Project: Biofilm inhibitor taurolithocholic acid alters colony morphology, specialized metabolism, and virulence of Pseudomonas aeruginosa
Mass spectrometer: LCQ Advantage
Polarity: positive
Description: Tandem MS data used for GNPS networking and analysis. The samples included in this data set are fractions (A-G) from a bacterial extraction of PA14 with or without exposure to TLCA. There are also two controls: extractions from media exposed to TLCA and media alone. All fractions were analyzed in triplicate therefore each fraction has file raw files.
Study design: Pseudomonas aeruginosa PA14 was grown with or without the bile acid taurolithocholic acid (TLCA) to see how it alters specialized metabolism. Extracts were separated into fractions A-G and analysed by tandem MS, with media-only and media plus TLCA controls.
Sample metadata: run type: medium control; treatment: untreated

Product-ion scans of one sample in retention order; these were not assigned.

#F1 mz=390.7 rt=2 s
strong (>30%): 148.9 166.7 278.6
medium (5-30%): 260.5
weak (<5%): 112.5 257.7 258.8 259.8

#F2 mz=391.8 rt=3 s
strong (>30%): 148.9 166.7 260.5 278.7
medium (5-30%): 259.7
weak (<5%): 112.6 149.8 165.4 256.3 258.4 277.1 277.8 279.9

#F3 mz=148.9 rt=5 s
strong (>30%): 148.8
medium (5-30%): 102.8 120.8 130.3
weak (<5%): 56.7 106.6

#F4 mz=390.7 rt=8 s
strong (>30%): 148.9 166.6 278.6
medium (5-30%): 259.6 260.4
weak (<5%): 111.9 112.6

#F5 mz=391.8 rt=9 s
strong (>30%): 148.9 166.6 278.6
medium (5-30%): 112.6 260.4
weak (<5%): 149.6 165.9 256.0 258.2 259.2

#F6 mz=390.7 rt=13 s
strong (>30%): 148.9 166.7 278.6
medium (5-30%): 259.9 260.6 277.7
weak (<5%): 112.7 132.5 166.0 256.0 259.0

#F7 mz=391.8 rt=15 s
strong (>30%): 148.9 166.7 278.6
medium (5-30%): 259.6 260.4
weak (<5%): 112.6 148.2 277.4 279.7

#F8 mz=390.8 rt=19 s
strong (>30%): 148.9 166.7 278.7
medium (5-30%): 260.3
weak (<5%): 112.7 120.9 258.6 259.6 278.0 373.7

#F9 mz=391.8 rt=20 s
strong (>30%): 148.9 166.6 278.6
medium (5-30%): 112.6 260.3
weak (<5%): 258.7 259.4

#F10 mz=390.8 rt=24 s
strong (>30%): 148.9 166.6 278.6
medium (5-30%): 260.3
weak (<5%): 112.5 277.4

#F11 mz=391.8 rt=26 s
strong (>30%): 148.9 166.7 278.6
medium (5-30%): 166.0 260.5
weak (<5%): 111.7 112.6 149.9 167.5 259.5 279.6

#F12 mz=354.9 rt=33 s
strong (>30%): 266.8 284.6 354.7

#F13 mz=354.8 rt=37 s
strong (>30%): 266.7 284.6 354.7
medium (5-30%): 268.8 301.7

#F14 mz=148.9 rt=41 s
strong (>30%): 130.7 148.8
medium (5-30%): 90.6 120.7
weak (<5%): 106.7

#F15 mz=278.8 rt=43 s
strong (>30%): 148.8 166.6 204.5
medium (5-30%): 231.7
weak (<5%): 222.2

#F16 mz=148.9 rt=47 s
strong (>30%): 149.0
medium (5-30%): 81.0 120.0 120.9
weak (<5%): 130.5

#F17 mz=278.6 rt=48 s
strong (>30%): 148.8 166.8 203.9 204.6
medium (5-30%): 259.8
weak (<5%): 250.9

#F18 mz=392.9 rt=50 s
strong (>30%): 148.8 149.9 166.7 261.4 278.6 279.6
medium (5-30%): 113.5 167.8 260.4 262.6 280.7
weak (<5%): 111.7 112.7 161.9 168.7 225.5 239.9 255.6 258.6

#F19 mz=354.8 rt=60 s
strong (>30%): 284.5
medium (5-30%): 266.7 269.0 354.8
weak (<5%): 302.7 336.6

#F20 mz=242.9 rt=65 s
strong (>30%): 242.9
medium (5-30%): 70.5 157.6 216.1 224.8
weak (<5%): 112.5 211.6 223.9

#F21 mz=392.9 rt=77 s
strong (>30%): 148.9 149.9 166.8 260.7 278.6 279.7
medium (5-30%): 166.1 167.7 168.5 261.5 280.7
weak (<5%): 150.7 252.8 256.6 262.7 345.5

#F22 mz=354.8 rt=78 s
strong (>30%): 284.6
medium (5-30%): 186.7 266.8 269.0 338.8 354.7
weak (<5%): 302.1

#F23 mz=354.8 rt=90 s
strong (>30%): 284.5
medium (5-30%): 266.9 268.9 335.4 354.8

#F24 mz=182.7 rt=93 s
strong (>30%): 154.6
medium (5-30%): 126.7 182.9
weak (<5%): 94.8 126.1 140.6 163.6 164.7

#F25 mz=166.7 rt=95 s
strong (>30%): 104.8 120.8 148.8
medium (5-30%): 124.8 136.7 147.8 166.9
weak (<5%): 122.6

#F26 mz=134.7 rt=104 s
strong (>30%): 88.7 106.7 116.6
medium (5-30%): 72.7 119.2 134.9
weak (<5%): 42.6 115.2

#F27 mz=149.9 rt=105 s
strong (>30%): 42.5 120.8 130.3 148.0 149.8
medium (5-30%): 132.6

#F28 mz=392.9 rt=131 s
strong (>30%): 148.9 149.9 166.6 278.7 279.7
medium (5-30%): 167.7 259.9 260.6 261.6
weak (<5%): 113.1 113.9 120.8 151.1 164.0 168.7 246.0 278.1 280.8 319.8 374.1 393.2

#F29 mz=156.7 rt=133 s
strong (>30%): 124.9 138.6 156.9
medium (5-30%): 57.9 58.7 99.3 109.7 110.8 111.8 120.6 127.7 142.4
weak (<5%): 126.9

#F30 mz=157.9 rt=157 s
strong (>30%): 111.8
medium (5-30%): 84.4 119.8 120.6 127.5 138.9 157.8
weak (<5%): 95.5 119.0 124.7 125.7 140.8

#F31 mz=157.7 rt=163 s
strong (>30%): 111.8 120.3
medium (5-30%): 96.9 100.7 127.4 138.7 140.8 157.9
weak (<5%): 96.2 110.7 112.5 113.8 116.4 118.3 124.8 129.8 139.9

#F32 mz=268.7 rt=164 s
strong (>30%): 176.7
medium (5-30%): 194.3 222.8 250.4
weak (<5%): 130.2 164.8 166.1 205.3 207.3 208.3 237.0 238.8 241.3 255.4 268.9

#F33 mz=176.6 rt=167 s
strong (>30%): 130.6 148.4 176.7
medium (5-30%): 111.7 120.2 146.7 158.6 162.5
weak (<5%): 94.9 129.7 131.3 138.7 142.5 145.3 159.8 166.1

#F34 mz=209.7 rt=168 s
strong (>30%): 192.7
medium (5-30%): 171.7 177.7 179.1 191.7 195.5
weak (<5%): 96.0 117.8 146.7 180.5 183.9 190.2 191.0 194.5 201.5 208.1 209.6

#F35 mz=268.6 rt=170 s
strong (>30%): 176.7
medium (5-30%): 194.4 222.7 250.7
weak (<5%): 82.6 98.8 151.1 175.9 192.7 193.7 206.3 208.6 210.7 212.5 221.4 232.3 236.7 250.0 251.5

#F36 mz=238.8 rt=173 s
strong (>30%): 162.8 207.2 238.8
medium (5-30%): 104.7 160.8 162.0 164.5 176.7 177.6 189.6 190.4 191.8 200.5 220.6
weak (<5%): 88.5 109.5 146.7 163.6 167.7 194.5 204.5 208.2 209.9 219.7 221.8

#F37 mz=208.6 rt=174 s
strong (>30%): 152.9 162.4 172.8 190.7 191.7 193.8
medium (5-30%): 114.4 118.8 122.5 128.9 138.7 160.2 161.5 163.0 164.5 170.6 176.1 176.7 178.8 179.5 192.3 205.8

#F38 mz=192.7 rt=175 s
strong (>30%): 148.7 164.7 192.7
medium (5-30%): 116.3 145.4 146.8 148.1 162.2 173.8 174.8 175.7 177.7
weak (<5%): 104.8 134.8 150.9 160.8 163.4 178.7 182.9

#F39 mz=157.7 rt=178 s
strong (>30%): 111.8 138.7 157.9
medium (5-30%): 113.0 120.4 125.0 126.4 127.1 139.9 156.0
weak (<5%): 71.7 96.8 98.4 128.7 129.8

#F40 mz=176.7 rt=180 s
strong (>30%): 130.7 148.4 176.7
medium (5-30%): 143.7 158.8 166.4
weak (<5%): 86.7 106.8 115.6 118.7 132.2 140.9
